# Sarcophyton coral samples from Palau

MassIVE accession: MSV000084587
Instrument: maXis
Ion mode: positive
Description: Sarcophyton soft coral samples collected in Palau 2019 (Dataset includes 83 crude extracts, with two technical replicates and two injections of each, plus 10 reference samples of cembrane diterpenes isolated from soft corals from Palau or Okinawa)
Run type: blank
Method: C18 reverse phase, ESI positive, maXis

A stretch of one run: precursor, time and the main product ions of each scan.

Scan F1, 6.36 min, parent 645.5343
strong (>30%): 264.2535 280.2501 502.4948 503.4978 520.5061 521.5081
medium (5-30%): 262.2377 265.2595 266.2602 500.4851 501.4862 504.5026 518.4895 519.4957 522.5130 627.5214
weak (<5%): 121.0711 281.2529

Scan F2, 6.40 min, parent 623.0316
strong (>30%): 477.9855 540.0038 558.0154 623.0317
medium (5-30%): 289.9304 331.9438 351.9505 393.9630 413.9698 415.9665 455.9822 457.9787 475.9892 541.0079
weak (<5%): 290.9151 353.9462 478.9832 559.0177

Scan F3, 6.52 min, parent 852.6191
strong (>30%): 667.6049 668.6113
medium (5-30%): 113.1032 327.3157 428.3111 464.2935 669.6049

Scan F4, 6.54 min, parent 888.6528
strong (>30%): 104.0752 888.6528
medium (5-30%): 184.0532 397.2247 482.3533 483.3688 484.3648 503.4952 510.3918 511.3969 518.4902 520.5154 521.5084 572.3427 701.5975 870.6232
weak (<5%): 280.2545 282.1121

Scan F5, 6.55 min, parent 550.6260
strong (>30%): 550.6262
medium (5-30%): 233.1033 411.9710 447.4992

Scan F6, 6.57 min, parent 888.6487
strong (>30%): 104.0768 482.3543 888.6527
medium (5-30%): 169.9579 184.0537 350.0355 464.3444 483.3622 500.4778 502.4944 510.3900 512.3962 518.4899 520.5062 521.5047 572.3443 701.6041 870.6396

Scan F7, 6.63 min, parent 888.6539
strong (>30%): 104.0770 482.3562 888.6523
medium (5-30%): 154.9851 184.0540 264.2560 307.2131 368.0429 464.3565 483.3631 500.4814 502.4948 510.3887 511.3812 512.3874 518.4915 520.5061 544.3073

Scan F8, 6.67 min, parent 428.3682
strong (>30%): 84.9950 311.2825 428.3677
medium (5-30%): 85.9973 87.0014 144.0763 267.2556 269.2600 312.2883 367.1782 369.2910

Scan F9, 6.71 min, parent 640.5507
strong (>30%): 264.2545 280.2505 502.4956 518.4932 520.5053 640.5522
medium (5-30%): 84.9935 121.0725 135.0901 262.2369 297.1925 323.1921 325.2004 327.2223 339.1770 341.1969 500.4775 501.4788

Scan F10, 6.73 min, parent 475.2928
strong (>30%): 251.0305 307.0973 363.1621
medium (5-30%): 252.0339 308.1000 364.1677 365.1631 419.2268
weak (<5%): 228.9576 269.0415

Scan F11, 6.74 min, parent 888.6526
strong (>30%): 104.0766 888.6523
medium (5-30%): 184.0520 350.0262 368.0326 482.3585 483.3676 503.5059 510.3859 511.3944 518.4910 520.5017 521.5154 701.6065 870.6357 871.6355 872.6357
weak (<5%): 519.4911

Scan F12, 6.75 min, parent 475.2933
strong (>30%): 251.0315 307.0977 363.1643
medium (5-30%): 252.0363 308.0978 364.1646
weak (<5%): 147.0897 174.9985 253.0312 325.1151 339.1786 365.1567 373.1534 419.2278

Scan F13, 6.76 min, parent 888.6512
strong (>30%): 104.0763 888.6505
medium (5-30%): 124.9708 184.0517 368.0457 397.2338 405.2813 482.3550 510.3860 511.3950 512.4086 518.4867 519.4901 520.5015 544.3116 572.3582 590.3541 871.6505

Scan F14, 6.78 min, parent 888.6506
strong (>30%): 104.0761 482.3579 888.6497
medium (5-30%): 184.0518 325.1973 482.3203 483.3704 503.5064 510.3861 511.3960 518.4915 520.4948 521.5170 544.3076 562.3278 761.0275 803.5276 871.6413

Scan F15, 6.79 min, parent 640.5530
strong (>30%): 264.2554 500.4795 502.4961 518.4877 520.5054 640.5505
medium (5-30%): 84.9943 177.1443 262.2370 280.2534 297.1932 298.2125 323.1862 325.1978 339.1842 342.2008 519.4915 627.5276

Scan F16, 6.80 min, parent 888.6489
strong (>30%): 104.0766 520.5032 888.6516
medium (5-30%): 184.0491 350.0283 368.0410 397.2302 482.3569 483.3578 502.4866 510.3864 511.3895 518.4913 519.4969 521.5046 544.3108 870.6470 871.6359

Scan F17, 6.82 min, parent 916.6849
strong (>30%): 510.3859 916.6863
medium (5-30%): 104.0763 154.9839 184.0527 511.3913 530.5239 531.5302 548.5439 551.5610 899.6690
weak (<5%): 333.2372 512.3804 514.2742 549.5386 898.6985

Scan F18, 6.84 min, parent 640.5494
strong (>30%): 264.2522 280.2492 500.4819 502.4939 520.5068 640.5526
medium (5-30%): 84.9957 95.0537 121.0716 177.1415 262.2395 263.2421 297.1949 325.2036 339.1762 518.4959 519.4878 602.0241

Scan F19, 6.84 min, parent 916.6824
strong (>30%): 510.3890 916.6837
medium (5-30%): 86.0621 104.0763 133.0746 184.0520 333.2361 368.0376 495.2990 496.9531 511.3884 548.5376 898.6648 900.6725 914.6552

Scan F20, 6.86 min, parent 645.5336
strong (>30%): 264.2539 502.4954 503.4967 520.5076 521.5110
medium (5-30%): 121.0728 256.2483 262.2378 265.2545 280.2487 281.2515 500.4782 501.4844 504.5039 518.4893 519.4884 522.5148 627.5249

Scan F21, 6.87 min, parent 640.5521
strong (>30%): 264.2521 500.4811 502.4976 520.5038 640.5540
medium (5-30%): 84.9949 95.0534 97.0683 135.0873 195.1568 262.2396 280.2488 297.1955 325.2012 327.2217 341.1990 501.4778 518.4906

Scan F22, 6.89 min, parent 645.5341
strong (>30%): 264.2539 502.4932 503.4960 520.5064 521.5077
medium (5-30%): 262.2365 265.2557 280.2508 281.2571 500.4829 501.4829 504.4989 518.4905 519.4897 522.5159 627.5226
weak (<5%): 282.2637 644.0152

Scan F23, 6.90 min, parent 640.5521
strong (>30%): 264.2535 280.2505 297.1947 325.2028 500.4779 502.4948 518.4927 520.5073 640.5524
medium (5-30%): 84.9939 195.1529 262.2393 298.2033 327.2188 339.1859 341.2004 501.4836 519.4932

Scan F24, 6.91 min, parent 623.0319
strong (>30%): 393.9633 475.9900 477.9845 540.0042 558.0156 623.0318
medium (5-30%): 269.9225 287.9353 289.9309 290.9145 331.9439 351.9501 373.9564 413.9710 415.9664 455.9830 457.9792 541.0078

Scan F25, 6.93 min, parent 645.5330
strong (>30%): 264.2536 280.2510 502.4968 503.4979 520.5063 521.5109
medium (5-30%): 97.0704 262.2378 265.2554 500.4802 501.4849 518.4898 519.4904 522.5150 627.5232
weak (<5%): 95.0537 281.2550 642.5607

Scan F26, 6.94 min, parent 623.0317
strong (>30%): 477.9850 540.0041 558.0153 623.0319
medium (5-30%): 289.9295 331.9435 351.9509 393.9630 413.9700 415.9661 455.9823 457.9793 475.9902 541.0071
weak (<5%): 269.9236 329.9478 353.9471

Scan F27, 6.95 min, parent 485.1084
strong (>30%): 485.1084
weak (<5%): 224.0419 256.2550 279.9484 282.2602 316.9916

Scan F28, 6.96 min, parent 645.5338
strong (>30%): 264.2540 280.2497 502.4948 503.4957 520.5057 521.5084
medium (5-30%): 121.0726 262.2388 265.2581 281.2530 500.4811 518.4921 519.4940 522.5109
weak (<5%): 501.4839 523.5228 628.5204 642.5594

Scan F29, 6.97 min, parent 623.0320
strong (>30%): 393.9634 475.9899 477.9856 540.0043 558.0153 623.0317
medium (5-30%): 269.9221 289.9297 290.9147 331.9437 351.9507 353.9464 373.9570 413.9708 415.9669 455.9830 457.9778 541.0071

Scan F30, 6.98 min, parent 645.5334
strong (>30%): 264.2531 502.4948 503.4984 520.5057 521.5115
medium (5-30%): 262.2375 265.2572 280.2492 281.2526 500.4784 501.4825 504.5055 518.4877 519.4929 522.5134 627.5228
weak (<5%): 121.0740 256.2458
